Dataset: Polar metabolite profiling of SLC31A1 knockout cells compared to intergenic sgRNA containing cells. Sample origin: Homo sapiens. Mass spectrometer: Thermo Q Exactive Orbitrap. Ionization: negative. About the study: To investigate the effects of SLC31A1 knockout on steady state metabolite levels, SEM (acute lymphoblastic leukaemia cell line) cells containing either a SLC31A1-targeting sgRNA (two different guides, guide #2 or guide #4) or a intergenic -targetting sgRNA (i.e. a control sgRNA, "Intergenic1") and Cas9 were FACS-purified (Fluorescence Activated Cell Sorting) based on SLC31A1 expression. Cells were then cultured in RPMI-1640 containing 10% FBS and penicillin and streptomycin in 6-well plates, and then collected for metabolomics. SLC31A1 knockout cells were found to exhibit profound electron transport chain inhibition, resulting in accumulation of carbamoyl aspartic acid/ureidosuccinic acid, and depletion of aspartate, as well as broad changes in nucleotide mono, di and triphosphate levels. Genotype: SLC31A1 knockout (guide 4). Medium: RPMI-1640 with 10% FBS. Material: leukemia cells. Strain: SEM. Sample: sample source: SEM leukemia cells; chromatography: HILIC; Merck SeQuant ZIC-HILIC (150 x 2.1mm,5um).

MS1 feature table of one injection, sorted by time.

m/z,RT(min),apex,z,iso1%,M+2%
202.014,5.31,1.8e6,-,-,-
241.974,5.31,1.6e6,-,-,-
197.738,5.31,1.6e6,-,-,-
305.979,5.33,1.8e6,-,-,-
189.979,5.35,2.3e6,-,-,-
178.987,5.35,2.0e6,-,-,-
154.048,5.35,1.8e6,-,-,-
147.015,5.37,2.0e6,-,-,-
217.982,5.37,2.0e6,-,-,-
200.984,5.38,1.9e6,-,-,-
395.187,5.40,1.4e6,-,-,-
123.009,5.42,1.1e6,-,-,-
319.003,5.44,2.4e6,-,-,-
199.022,5.44,1.5e6,-,-,-
171.078,5.46,2.1e6,-,-,-
214.009,5.46,2.0e6,-,-,-
196.041,5.46,1.6e6,-,-,-
239.020,5.48,1.8e6,-,-,-
129.019,5.48,1.7e6,-,-,-
316.040,5.48,1.7e6,-,-,-
205.035,5.48,1.6e6,-,-,-
84.333,5.48,1.4e6,-,-,-
461.074,5.48,1.2e6,-,-,-
179.995,5.48,5.8e5,-,-,-
246.023,5.50,1.6e6,-,-,-
187.022,5.50,1.5e6,-,-,-
229.035,5.52,7.7e5,-,-,-
243.051,5.52,6.0e5,-,-,-
394.744,5.56,9.8e5,-,-,-
233.977,5.56,4.3e5,-,-,-
152.985,5.58,1.4e6,-,-,-
345.001,5.58,8.5e5,-,-,-
395.182,5.59,2.3e6,-,-,-
395.995,5.59,1.3e6,-,-,-
307.133,5.59,4.4e5,-,-,-
153.947,5.59,4.3e5,-,-,-
191.020,5.59,3.3e5,-,-,-
200.013,5.61,6.7e5,-,-,-
169.988,5.61,4.2e5,-,-,-
427.940,5.63,7.9e5,-,-,-
307.125,5.63,5.8e5,-,-,-
245.030,5.65,1.2e6,-,-,-
157.062,5.65,5.5e5,-,-,-
395.169,5.67,2.3e6,1,23,-
285.025,5.67,7.4e5,-,-,-
293.175,5.67,6.3e5,-,-,-
301.057,5.67,4.7e5,-,-,-
157.123,5.69,4.9e5,-,-,-
394.893,5.69,4.5e5,-,-,-
306.971,5.71,1.6e6,-,-,-
152.985,5.71,1.1e6,-,-,-
76.970,5.71,8.6e5,-,-,-
136.994,5.73,6.1e5,-,-,-
150.002,5.73,4.2e5,-,-,-
182.995,5.73,3.3e5,-,-,-
112.040,5.75,6.5e5,-,-,-
165.019,5.75,4.3e5,-,-,-
366.971,5.77,7.2e5,-,-,-
87.009,5.77,2.8e5,-,-,-
127.015,5.79,5.5e5,-,-,-
163.113,5.79,3.2e5,-,-,-
145.014,5.81,9.6e5,-,-,-
199.991,5.81,5.4e5,-,-,-
124.987,5.81,4.0e5,-,-,-
214.995,5.81,3.9e5,-,-,-
275.021,5.81,3.9e5,-,-,-
394.900,5.81,3.6e5,-,-,-
277.944,5.82,4.8e5,-,-,-
176.057,5.82,4.0e5,-,-,-
172.025,5.84,2.4e6,-,-,-
154.003,5.84,7.7e5,-,-,-
395.180,5.86,1.8e6,-,-,-
380.985,5.86,1.0e6,-,-,-
566.978,5.86,9.3e5,-,-,-
394.885,5.86,7.3e5,-,-,-
395.052,5.86,7.0e5,-,-,-
395.022,5.86,6.9e5,-,-,-
200.013,5.86,3.9e5,-,-,-
307.971,5.86,3.6e5,-,-,-
155.976,5.86,3.3e5,-,-,-
174.002,5.86,3.1e5,-,-,-
88.108,5.86,2.9e5,-,-,-
394.923,5.88,1.1e6,-,-,-
493.100,5.88,4.4e5,-,-,-
154.051,5.88,4.3e5,-,-,-
197.977,5.88,4.0e5,-,-,-
184.061,5.88,2.9e5,-,-,-
106.996,5.90,1.5e6,-,-,-
270.062,5.90,1.1e6,-,-,-
307.128,5.90,5.3e5,-,-,-
170.992,5.90,3.0e5,-,-,-
85.029,5.90,2.9e5,-,-,-
303.053,5.92,1.2e6,-,-,-
307.084,5.92,7.6e5,-,-,-
220.179,5.92,5.0e5,-,-,-
494.889,5.92,4.6e5,-,-,-
113.024,5.92,4.6e5,-,-,-
198.002,5.92,3.4e5,-,-,-
230.995,5.92,2.5e5,-,-,-
379.978,5.94,2.0e6,-,-,-
